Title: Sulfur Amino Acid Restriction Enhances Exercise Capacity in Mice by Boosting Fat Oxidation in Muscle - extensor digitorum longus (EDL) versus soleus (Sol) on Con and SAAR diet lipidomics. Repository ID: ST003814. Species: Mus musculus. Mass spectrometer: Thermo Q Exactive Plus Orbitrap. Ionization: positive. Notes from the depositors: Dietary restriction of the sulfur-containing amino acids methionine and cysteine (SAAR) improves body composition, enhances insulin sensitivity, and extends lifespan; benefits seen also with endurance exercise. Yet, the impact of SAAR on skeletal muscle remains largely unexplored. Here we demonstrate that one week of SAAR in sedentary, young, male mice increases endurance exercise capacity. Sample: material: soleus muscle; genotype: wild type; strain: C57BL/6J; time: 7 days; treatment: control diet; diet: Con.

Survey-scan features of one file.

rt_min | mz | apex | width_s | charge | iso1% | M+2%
5.72 | 533.256 | 7.1e5 | 21 | - | - | -
5.74 | 584.363 | 2.7e5 | 24 | - | - | -
5.77 | 392.263 | 3.3e5 | 38 | - | - | -
5.79 | 459.219 | 1.1e6 | 35 | - | - | -
5.79 | 364.196 | 9.2e5 | 24 | - | - | -
5.79 | 675.319 | 3.8e5 | 39 | - | - | -
5.84 | 253.143 | 1.0e6 | 30 | - | - | -
5.84 | 529.261 | 4.8e5 | 56 | - | - | -
5.84 | 380.191 | 2.6e5 | 24 | - | - | -
5.86 | 314.232 | 4.2e5 | 14 | - | - | -
5.91 | 317.174 | 4.5e5 | 24 | - | - | -
5.91 | 557.292 | 2.5e5 | 30 | - | - | -
5.93 | 261.109 | 1.9e6 | 18 | 1 | 13 | -
5.93 | 597.936 | 1.0e6 | 6 | - | - | -
5.93 | 477.325 | 3.1e5 | 35 | - | - | -
5.93 | 419.246 | 2.6e5 | 21 | - | - | -
5.95 | 567.357 | 3.6e5 | 37 | - | - | -
5.95 | 277.140 | 3.0e5 | 28 | - | - | -
5.95 | 404.300 | 2.4e5 | 27 | - | - | -
5.98 | 482.295 | 8.8e5 | 35 | - | - | -
5.98 | 590.286 | 3.9e5 | 31 | - | - | -
5.98 | 287.164 | 3.3e5 | 20 | - | - | -
5.98 | 537.346 | 3.2e5 | 34 | - | - | -
5.98 | 513.266 | 3.0e5 | 35 | - | - | -
5.98 | 305.174 | 2.7e5 | 21 | - | - | -
6.00 | 358.258 | 3.6e5 | 34 | - | - | -
6.00 | 507.335 | 3.5e5 | 42 | - | - | -
6.00 | 652.317 | 2.7e5 | 20 | - | - | -
6.00 | 501.267 | 2.7e5 | 24 | - | - | -
6.00 | 511.251 | 2.6e5 | 35 | - | - | -
6.02 | 454.264 | 7.4e5 | 32 | - | - | -
6.02 | 516.249 | 4.3e5 | 31 | - | - | -
6.02 | 503.340 | 2.5e5 | 28 | - | - | -
6.05 | 394.222 | 1.1e6 | 31 | 1 | 22 | -
6.05 | 266.172 | 5.5e5 | 8 | - | - | -
6.05 | 343.153 | 3.5e5 | 13 | - | - | -
6.05 | 345.190 | 2.6e5 | 7 | - | - | -
6.05 | 442.212 | 2.4e5 | 25 | - | - | -
6.07 | 386.253 | 1.5e6 | 11 | 1 | 19 | -
6.07 | 325.143 | 7.6e5 | 15 | - | - | -
6.07 | 360.180 | 5.7e5 | 14 | - | - | -
6.07 | 677.335 | 3.9e5 | 39 | - | - | -
6.07 | 332.206 | 3.5e5 | 24 | - | - | -
6.07 | 434.311 | 2.6e5 | 37 | - | - | -
6.09 | 435.278 | 2.9e5 | 8 | - | - | -
6.12 | 493.275 | 3.7e5 | 10 | - | - | -
6.12 | 391.251 | 3.3e5 | 17 | - | - | -
6.14 | 481.284 | 3.2e5 | 10 | - | - | -
6.14 | 739.357 | 3.1e5 | 14 | - | - | -
6.14 | 551.362 | 2.8e5 | 34 | - | - | -
6.14 | 433.298 | 2.5e5 | 27 | - | - | -
6.14 | 487.215 | 2.4e5 | 15 | - | - | -
6.16 | 270.148 | 4.4e5 | 11 | - | - | -
6.16 | 406.279 | 2.7e5 | 34 | - | - | -
6.16 | 480.316 | 2.6e5 | 37 | - | - | -
6.19 | 342.190 | 5.6e5 | 22 | - | - | -
6.21 | 566.280 | 5.3e5 | 17 | - | - | -
6.23 | 316.247 | 2.4e6 | 10 | 1 | 20 | -
6.23 | 778.405 | 4.8e5 | 7 | - | - | -
6.23 | 422.274 | 3.6e5 | 46 | - | - | -
6.23 | 549.347 | 2.9e5 | 39 | - | - | -
6.26 | 753.350 | 2.5e6 | 10 | 1 | 35 | -
6.26 | 630.332 | 2.0e6 | 13 | - | - | -
6.26 | 756.436 | 1.9e6 | 15 | 1 | 36 | -
6.26 | 896.468 | 1.6e6 | 10 | 1 | 44 | -
6.26 | 704.369 | 1.1e6 | 11 | - | - | -
6.26 | 519.335 | 8.7e5 | 36 | - | - | -
6.26 | 827.387 | 8.5e5 | 11 | - | - | -
6.26 | 802.442 | 8.1e5 | 25 | 1 | 47 | -
6.26 | 744.400 | 6.0e5 | 66 | - | - | -
6.26 | 774.447 | 5.3e5 | 13 | - | - | -
6.26 | 776.426 | 5.2e5 | 10 | - | - | -
6.26 | 671.368 | 4.1e5 | 39 | - | - | -
6.26 | 970.504 | 4.0e5 | 6 | - | - | -
6.26 | 715.392 | 3.9e5 | 8 | - | - | -
6.26 | 876.479 | 3.9e5 | 13 | - | - | -
6.26 | 698.431 | 3.5e5 | 20 | - | - | -
6.28 | 702.390 | 2.0e6 | 11 | 1 | 34 | -
6.28 | 672.380 | 1.5e6 | 39 | 1 | 32 | -
6.28 | 716.406 | 1.3e6 | 24 | - | - | -
6.28 | 730.421 | 1.1e6 | 15 | 1 | 31 | -
6.28 | 746.416 | 6.5e5 | 39 | - | - | -
6.28 | 733.361 | 4.8e5 | 17 | - | - | -
6.28 | 602.353 | 4.4e5 | 67 | - | - | -
6.28 | 650.337 | 4.4e5 | 25 | - | - | -
6.28 | 706.399 | 3.6e5 | 6 | - | - | -
6.28 | 561.251 | 3.4e5 | 24 | - | - | -
6.28 | 734.431 | 3.0e5 | 10 | - | - | -
6.30 | 556.296 | 2.6e6 | 14 | 1 | 22 | -
6.30 | 700.411 | 1.0e6 | 18 | 1 | 45 | -
6.30 | 612.322 | 7.2e5 | 52 | - | - | -
6.30 | 641.348 | 6.6e5 | 7 | - | - | -
6.30 | 668.348 | 6.5e5 | 36 | - | - | -
6.30 | 646.379 | 5.7e5 | 60 | - | - | -
6.30 | 800.427 | 4.9e5 | 21 | - | - | -
6.30 | 742.385 | 4.4e5 | 17 | - | - | -
6.30 | 686.358 | 4.2e5 | 48 | - | - | -
6.30 | 858.468 | 4.1e5 | 11 | - | - | -
6.33 | 642.369 | 2.2e6 | 38 | 1 | 31 | -
6.33 | 596.327 | 2.0e6 | 52 | 1 | 26 | -
6.33 | 564.301 | 1.8e6 | 38 | 1 | 29 | -
6.33 | 638.374 | 1.8e6 | 39 | 1 | 29 | -
6.33 | 626.374 | 1.6e6 | 22 | 1 | 28 | -
6.33 | 728.405 | 1.5e6 | 22 | 1 | 35 | -
6.33 | 638.338 | 1.5e6 | 46 | 1 | 31 | -
6.33 | 737.356 | 1.5e6 | 15 | - | - | -
6.33 | 712.411 | 1.2e6 | 39 | 1 | 34 | -
6.33 | 253.179 | 1.2e6 | 15 | - | - | -
6.33 | 670.364 | 1.2e6 | 67 | - | - | -
6.33 | 626.337 | 1.1e6 | 26 | - | - | -
6.33 | 740.442 | 1.1e6 | 40 | - | - | -
6.33 | 670.400 | 1.0e6 | 22 | 1 | 36 | -
6.33 | 594.312 | 9.4e5 | 32 | - | - | -
6.33 | 684.379 | 9.3e5 | 38 | - | - | -
6.33 | 726.390 | 8.5e5 | 35 | - | - | -
6.33 | 786.447 | 6.9e5 | 35 | - | - | -
6.33 | 672.343 | 6.8e5 | 15 | - | - | -
6.33 | 620.327 | 6.6e5 | 49 | - | - | -
6.33 | 621.251 | 6.2e5 | 7 | - | - | -
6.33 | 654.405 | 6.1e5 | 40 | - | - | -
6.33 | 684.416 | 5.6e5 | 28 | - | - | -
6.33 | 714.426 | 5.5e5 | 17 | - | - | -
6.33 | 603.298 | 5.3e5 | 50 | - | - | -
6.33 | 760.431 | 4.6e5 | 8 | - | - | -
6.33 | 728.370 | 4.1e5 | 11 | - | - | -
6.33 | 744.437 | 4.0e5 | 11 | - | - | -
6.33 | 736.447 | 4.0e5 | 15 | - | - | -
6.33 | 746.379 | 3.9e5 | 8 | - | - | -
6.33 | 724.374 | 3.9e5 | 15 | - | - | -
6.35 | 416.263 | 2.3e6 | 17 | - | - | -
6.35 | 806.437 | 2.3e6 | 13 | 1 | 39 | -
6.35 | 567.312 | 1.6e6 | 11 | - | - | -
6.35 | 652.353 | 1.3e6 | 32 | 1 | 31 | -
6.35 | 610.379 | 1.2e6 | 19 | 1 | 33 | -
6.35 | 562.322 | 1.2e6 | 45 | - | - | -
6.35 | 804.421 | 1.1e6 | 22 | - | - | -
6.35 | 341.231 | 1.1e6 | 10 | - | - | -
6.35 | 598.307 | 9.2e5 | 22 | - | - | -
6.35 | 880.473 | 8.8e5 | 13 | - | - | -
6.35 | 538.285 | 8.5e5 | 63 | - | - | -
6.35 | 784.432 | 7.0e5 | 45 | - | - | -
6.35 | 520.275 | 6.8e5 | 38 | - | - | -
6.35 | 659.324 | 6.6e5 | 18 | - | - | -
6.35 | 878.458 | 5.1e5 | 8 | - | - | -
6.35 | 643.328 | 4.6e5 | 20 | - | - | -
6.35 | 428.264 | 4.4e5 | 60 | - | - | -
6.35 | 460.253 | 4.3e5 | 29 | - | - | -
6.35 | 735.340 | 4.1e5 | 11 | - | - | -
6.37 | 640.389 | 1.4e6 | 22 | 1 | 29 | -
6.37 | 547.214 | 8.4e5 | 10 | - | - | -
6.37 | 580.296 | 7.4e5 | 39 | - | - | -
6.37 | 345.190 | 7.1e5 | 15 | - | - | -
6.37 | 700.374 | 5.9e5 | 22 | - | - | -
6.37 | 790.442 | 5.7e5 | 21 | - | - | -
6.37 | 654.333 | 5.6e5 | 38 | - | - | -
6.37 | 811.392 | 5.4e5 | 13 | - | - | -
6.37 | 664.426 | 4.1e5 | 27 | - | - | -
6.37 | 550.286 | 4.1e5 | 38 | - | - | -
6.37 | 638.410 | 3.5e5 | 34 | - | - | -
6.40 | 612.358 | 2.4e6 | 19 | 1 | 33 | -
6.40 | 730.385 | 2.2e6 | 22 | 1 | 33 | -
6.40 | 267.158 | 1.5e6 | 32 | - | - | -
6.40 | 578.317 | 1.3e6 | 39 | - | - | -
6.40 | 344.242 | 1.2e6 | 14 | - | - | -
6.40 | 686.395 | 1.2e6 | 18 | 1 | 32 | -
6.40 | 420.222 | 1.1e6 | 15 | - | - | -
6.40 | 592.332 | 1.1e6 | 54 | - | - | -
6.40 | 652.317 | 8.4e5 | 18 | - | - | -
6.40 | 506.259 | 8.2e5 | 22 | - | - | -
6.40 | 400.305 | 7.6e5 | 73 | - | - | -
6.40 | 498.342 | 5.7e5 | 60 | - | - | -
6.40 | 540.337 | 5.7e5 | 14 | - | - | -
6.40 | 706.327 | 5.1e5 | 7 | - | - | -
6.40 | 587.303 | 4.3e5 | 48 | - | - | -
6.40 | 558.326 | 4.3e5 | 20 | - | - | -
6.40 | 676.388 | 4.0e5 | 20 | - | - | -
6.40 | 586.358 | 3.9e5 | 17 | - | - | -
6.40 | 390.211 | 3.7e5 | 10 | - | - | -
6.42 | 666.405 | 2.0e6 | 24 | 1 | 36 | -
6.42 | 552.301 | 1.5e6 | 31 | - | - | -
6.42 | 552.337 | 1.4e6 | 80 | - | - | -
6.42 | 586.343 | 1.4e6 | 15 | - | - | -
6.42 | 636.358 | 1.3e6 | 53 | - | - | -
6.42 | 573.288 | 1.2e6 | 59 | - | - | -
6.42 | 504.280 | 1.1e6 | 29 | - | - | -
6.42 | 710.395 | 9.7e5 | 52 | - | - | -
6.42 | 429.248 | 9.6e5 | 10 | - | - | -
6.42 | 372.274 | 7.7e5 | 50 | - | - | -
6.42 | 327.216 | 7.7e5 | 14 | - | - | -
6.42 | 588.374 | 6.5e5 | 74 | - | - | -
6.42 | 708.379 | 6.5e5 | 46 | - | - | -
6.42 | 604.353 | 6.1e5 | 10 | - | - | -
6.42 | 618.348 | 6.0e5 | 49 | - | - | -
6.42 | 587.267 | 6.0e5 | 36 | - | - | -
6.42 | 585.288 | 5.9e5 | 24 | - | - | -
6.42 | 660.379 | 5.0e5 | 14 | - | - | -
6.42 | 544.311 | 4.5e5 | 18 | - | - | -
6.42 | 546.290 | 4.3e5 | 26 | - | - | -
6.44 | 564.337 | 2.5e6 | 35 | 1 | 26 | -
6.44 | 493.275 | 2.1e6 | 13 | - | - | -
